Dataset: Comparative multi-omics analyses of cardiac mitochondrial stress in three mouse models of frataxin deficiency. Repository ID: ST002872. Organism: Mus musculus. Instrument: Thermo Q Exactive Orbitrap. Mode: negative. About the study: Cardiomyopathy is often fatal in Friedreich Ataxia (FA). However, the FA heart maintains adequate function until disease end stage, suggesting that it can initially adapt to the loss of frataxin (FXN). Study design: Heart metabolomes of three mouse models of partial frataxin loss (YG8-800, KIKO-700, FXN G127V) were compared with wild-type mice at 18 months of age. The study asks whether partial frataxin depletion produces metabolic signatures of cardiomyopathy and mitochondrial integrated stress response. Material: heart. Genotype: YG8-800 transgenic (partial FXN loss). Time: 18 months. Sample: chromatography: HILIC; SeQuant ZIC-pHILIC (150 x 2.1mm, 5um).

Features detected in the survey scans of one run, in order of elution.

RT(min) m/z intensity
10.86 362.103 8.3e4
10.86 421.035 7.6e4
10.86 174.964 7.5e4
10.86 347.075 7.3e4
10.86 252.942 7.0e4
10.86 417.180 6.9e4
10.86 242.103 6.2e4
10.86 243.098 5.2e4
10.86 142.014 4.5e4
10.86 760.078 4.1e4
10.86 154.026 3.9e4
10.86 77.789 3.9e4
10.86 288.909 3.8e4
10.86 196.986 3.6e4
10.86 108.902 3.4e4
10.86 100.040 3.1e4
10.86 205.046 3.1e4
10.86 77.679 2.9e4
10.88 209.934 2.6e5
10.88 148.061 2.5e5
10.88 94.925 1.7e5
10.88 877.157 1.6e5
10.88 176.056 1.5e5
10.88 172.958 1.4e5
10.88 132.946 1.3e5
10.88 286.912 1.0e5
10.88 558.064 1.0e5
10.88 601.078 9.3e4
10.88 169.098 9.0e4
10.88 154.975 8.5e4
10.88 277.051 7.6e4
10.88 305.064 7.4e4
10.88 112.015 7.0e4
10.88 339.063 6.9e4
10.88 147.041 6.6e4
10.88 104.032 5.8e4
10.88 323.110 5.3e4
10.88 176.981 4.9e4
10.88 198.954 4.8e4
10.88 344.146 4.8e4
10.88 187.098 4.4e4
10.88 170.082 4.1e4
10.88 118.969 4.0e4
10.88 229.072 3.9e4
10.88 154.993 2.9e4
10.90 140.012 2.4e5
10.90 152.872 1.7e5
10.90 187.072 1.5e5
10.90 72.009 1.5e5
10.90 94.990 1.4e5
10.90 125.001 1.1e5
10.90 116.972 9.7e4
10.90 211.931 9.6e4
10.90 319.080 9.5e4
10.90 152.996 9.4e4
10.90 142.009 8.5e4
10.90 106.039 8.1e4
10.90 212.928 7.8e4
10.90 302.055 7.6e4
10.90 104.039 6.8e4
10.90 212.883 6.0e4
10.90 423.033 5.8e4
10.90 678.096 5.5e4
10.90 104.038 5.4e4
10.90 130.015 5.4e4
10.90 162.041 4.6e4
10.90 184.073 4.3e4
10.90 300.120 4.2e4
10.90 95.976 3.6e4
10.90 282.065 3.5e4
10.90 152.936 2.6e4
10.92 318.076 1.8e5
10.92 346.070 9.2e4
10.92 327.087 7.3e4
10.92 209.067 5.1e4
10.92 250.093 4.7e4
10.92 275.098 4.7e4
10.92 105.032 4.3e4
10.92 293.099 3.8e4
10.92 160.025 3.0e4
10.94 161.009 1.9e5
10.94 170.024 1.3e5
10.94 198.008 1.2e5
10.94 721.063 8.1e4
10.94 389.039 6.8e4
10.94 272.007 6.3e4
10.94 299.025 6.3e4
10.94 172.021 4.6e4
10.94 809.098 4.5e4
10.94 203.056 3.4e4
10.94 121.041 3.2e4
10.94 357.141 3.1e4
10.96 80.917 2.2e5
10.96 78.919 2.1e5
10.96 389.144 9.3e4
10.96 269.014 8.5e4
10.96 132.900 7.8e4
10.96 139.007 7.4e4
10.96 183.006 7.2e4
10.96 387.041 6.7e4
10.96 348.087 6.5e4
10.96 561.111 6.2e4
10.96 100.961 4.6e4
10.96 216.993 4.3e4
10.96 778.019 4.3e4
10.96 193.024 4.2e4
10.96 259.093 4.1e4
10.96 91.029 3.7e4
10.96 174.079 3.2e4
10.96 183.963 3.2e4
10.96 723.061 3.0e4
10.96 154.037 2.7e4
10.96 180.041 2.7e4
10.96 163.015 2.5e4
10.96 201.040 2.4e4
10.98 254.015 2.6e5
10.98 256.013 2.6e5
10.98 837.197 9.7e4
10.98 432.129 7.4e4
10.98 161.994 6.7e4
10.98 332.059 5.4e4
10.98 297.972 4.8e4
10.98 330.131 3.7e4
10.98 238.109 3.0e4
10.98 189.040 2.6e4
10.98 155.010 2.4e4
10.98 177.047 2.4e4
11.00 252.884 1.3e5
11.00 254.882 1.3e5
11.00 390.981 9.1e4
11.00 175.086 9.0e4
11.00 157.062 5.4e4
11.00 136.964 5.2e4
11.00 278.000 4.1e4
11.00 138.982 3.9e4
11.00 313.004 3.3e4
11.02 232.047 1.4e5
11.02 349.184 1.4e5
11.02 343.082 1.2e5
11.02 372.971 5.2e4
11.02 207.008 4.5e4
11.02 195.906 4.4e4
11.02 200.056 3.3e4
11.02 126.905 2.7e4
11.02 191.010 2.5e4
11.02 135.020 2.4e4
11.04 194.906 2.2e5
11.04 356.104 9.1e4
11.04 493.052 6.7e4
11.04 520.020 6.6e4
11.04 654.178 5.9e4
11.04 414.119 4.9e4
11.04 307.041 3.9e4
11.04 113.061 3.5e4
11.04 138.971 2.9e4
11.04 429.050 2.7e4
11.04 270.946 2.6e4
11.04 256.236 2.6e4
11.04 76.012 2.2e4
11.06 502.011 1.3e5
11.06 543.133 6.2e4
11.06 164.994 4.1e4
11.06 169.087 2.2e4
11.08 281.027 5.1e4
11.08 557.143 3.8e4
11.08 888.630 3.3e4
11.08 296.082 3.1e4
11.08 177.032 2.7e4
11.08 546.066 2.4e4
11.08 689.174 2.4e4
11.08 137.940 2.1e4
11.10 115.040 2.9e5
11.10 360.087 1.3e5
11.10 134.000 1.1e5
11.10 221.067 7.7e4
11.10 156.001 7.2e4
11.10 149.024 3.6e4
11.10 119.030 3.2e4
11.10 818.134 3.1e4
11.10 138.056 3.0e4
11.10 212.979 2.7e4
11.10 177.048 2.4e4
11.12 94.981 1.4e5
11.12 78.957 1.1e5
11.12 156.998 5.0e4
11.12 382.033 4.5e4
11.12 526.082 3.4e4
11.12 99.045 3.2e4
11.12 146.013 3.1e4
11.12 346.109 2.6e4
11.12 177.019 2.4e4
11.12 118.005 2.3e4
11.12 192.103 2.3e4
11.12 124.052 2.2e4
11.14 445.981 2.3e5
11.14 78.958 1.7e5
11.14 346.027 1.6e5
11.14 444.033 1.6e5
11.14 556.093 1.5e5
11.14 166.014 2.4e4
